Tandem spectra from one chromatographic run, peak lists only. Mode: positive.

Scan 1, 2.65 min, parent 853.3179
217.0181 33
659.2884 62
853.3157 100

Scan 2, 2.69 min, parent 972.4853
581.2427 14
637.3046 100
654.3321 27
972.4835 22

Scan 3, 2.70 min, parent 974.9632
581.2419 17
637.3065 100
638.3068 5
639.3007 4
639.3158 3
640.3164 4
654.3376 12
659.2880 82
974.9586 68

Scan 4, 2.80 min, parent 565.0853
116.9688 3
195.0354 27
268.9517 4
310.9963 5
329.0089 13
371.0546 100
565.0809 10

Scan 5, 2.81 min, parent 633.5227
59.0631 25
195.0351 5
241.0768 3
299.1444 20
335.1895 5
337.2057 9
353.2006 35
355.2150 47
355.2426 7
443.3105 5
571.1740 4
597.4357 4
615.4189 11
615.4528 3
631.4344 5
633.5213 100

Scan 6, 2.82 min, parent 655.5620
59.0645 11
195.0392 3
219.1715 3
377.1947 4
393.0795 3
394.0968 5
461.3623 9
525.1909 3
526.1832 6
581.2445 3
582.2410 25
582.2632 9
595.4589 4
614.4180 4
619.4294 3
638.3088 99
655.5638 100

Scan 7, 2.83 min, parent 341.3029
57.0875 9
165.0889 5
179.1462 22
185.1525 11
228.0922 6
263.2349 7
263.2532 7
281.2477 100
299.2621 22
323.2287 11

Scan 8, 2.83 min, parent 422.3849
89.0592 7
89.0691 3
116.9677 20
151.0964 23
195.0386 8
319.2855 100
321.2164 16
387.3261 11
405.3545 22
422.3808 18

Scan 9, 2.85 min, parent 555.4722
59.0626 14
59.0763 5
116.9704 3
195.0317 4
223.0636 2
356.0761 4
372.0946 3
537.4396 6
555.4650 100

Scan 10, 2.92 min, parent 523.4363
175.1105 6
265.2158 7
469.3903 10
487.4137 61
505.4293 100
505.4779 7
506.4229 22
523.4304 56

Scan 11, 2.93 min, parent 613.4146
195.0343 1
219.1744 3
243.2332 1
279.2286 3
298.2465 4
308.2637 4
335.1892 4
553.2416 4
553.3146 4
560.4833 5
578.4818 13
578.5112 1
595.4139 10
596.5001 14
613.4221 100

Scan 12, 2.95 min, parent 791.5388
116.9689 8
195.0365 100
597.4469 65
731.4054 4
731.4430 4
773.5137 5
773.5452 3
791.5394 66

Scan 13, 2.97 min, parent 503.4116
59.0597 2
97.1061 11
107.0876 11
195.0404 21
205.1782 12
223.1866 25
249.1836 9
467.3834 6
467.3962 18
485.3962 24
503.4070 100

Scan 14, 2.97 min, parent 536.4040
460.1798 16
478.1896 13
478.2051 17
503.1064 4
536.4069 100

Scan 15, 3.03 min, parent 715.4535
116.9696 7
195.0359 100
503.3521 8
599.4964 4
633.1899 13
656.4001 13
657.4401 44
674.3163 4
697.3730 9
715.4532 9

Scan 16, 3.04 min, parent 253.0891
59.0637 41
88.9372 5
114.9549 4
116.9687 76
134.9800 6
195.0355 100
253.0896 10

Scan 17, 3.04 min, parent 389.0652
116.9681 37
134.9797 5
195.0361 100
329.0094 3
371.0547 15
389.0648 6

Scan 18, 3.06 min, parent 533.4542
99.0853 2
121.1015 1
123.1193 2
151.1448 1
251.2098 4
275.1280 4
319.1919 2
339.1613 3
389.3817 2
391.3564 3
487.4569 2
497.4292 5
515.4420 3
515.4692 5
533.4573 100

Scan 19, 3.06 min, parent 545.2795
144.9397 4
144.9677 3
183.0389 5
195.0521 4
229.0028 47
328.0838 7
379.1026 9
435.1711 100
486.9594 7
545.2757 42

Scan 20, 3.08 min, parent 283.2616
55.0581 10
55.0617 16
67.0535 11
71.0877 15
93.0699 13
96.9481 13
114.9619 100
116.9739 10
135.1152 5
171.0224 12
195.0492 25
227.0876 7
241.1533 34
265.2561 14
283.2580 30

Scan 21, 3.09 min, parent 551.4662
119.0887 6
195.0354 15
235.2263 4
473.4350 24
515.4524 100
533.4565 86
533.4810 19
551.4645 96

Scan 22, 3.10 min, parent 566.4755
116.9685 5
116.9731 9
163.1108 4
195.0350 43
196.0408 19
235.1896 20
268.9448 13
277.2187 8
329.0114 12
371.0577 59
372.0598 100
427.3547 10
443.3968 7
465.3119 31
513.4254 18
531.4417 7
548.3755 11
549.4529 4

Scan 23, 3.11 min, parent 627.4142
116.9706 17
203.1387 10
219.1718 100
253.2262 7
329.2514 4
421.2658 9
433.3698 5
433.3895 19
434.3682 54
567.3610 11
610.2255 28
610.4088 95
627.4158 29

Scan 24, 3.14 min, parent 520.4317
89.0635 8
184.0736 30
223.1701 25
223.1899 6
239.1640 15
240.1631 3
251.2111 3
279.2316 43
309.2156 35
355.2492 11
467.4010 43
478.1887 9
485.3890 4
485.4178 13
502.3906 9
503.2968 4
503.4106 100

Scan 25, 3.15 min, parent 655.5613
59.0635 14
375.1715 7
461.3296 1
461.3544 4
581.2509 1
582.2383 2
582.2608 4
582.3022 1
638.3175 20
638.3557 5
655.5596 100

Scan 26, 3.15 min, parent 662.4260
161.1318 14
201.1282 5
291.2526 11
391.2547 13
627.3898 38
662.4339 100

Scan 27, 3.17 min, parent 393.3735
57.0786 4
69.0766 5
71.0875 11
125.1284 4
149.0229 74
163.1431 8
217.0176 27
261.1549 13
279.1619 8
306.9252 6
351.3083 35
352.3136 100
357.3539 6
375.3623 28
376.2631 5
393.3794 25

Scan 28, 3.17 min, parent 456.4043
85.0306 3
249.2517 11
293.2334 4
358.9556 17
456.3991 100

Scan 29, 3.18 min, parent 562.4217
217.0186 100
218.0220 30
431.2620 5
502.2813 5
521.2342 8
521.2873 5
562.4297 43

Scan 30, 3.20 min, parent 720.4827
184.0736 24
309.2123 11
436.0119 2
526.3173 2
718.2574 3
720.4787 100

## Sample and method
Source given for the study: Homo sapiens/Rattus norvegicus
Method: QTOF positive mode
Project: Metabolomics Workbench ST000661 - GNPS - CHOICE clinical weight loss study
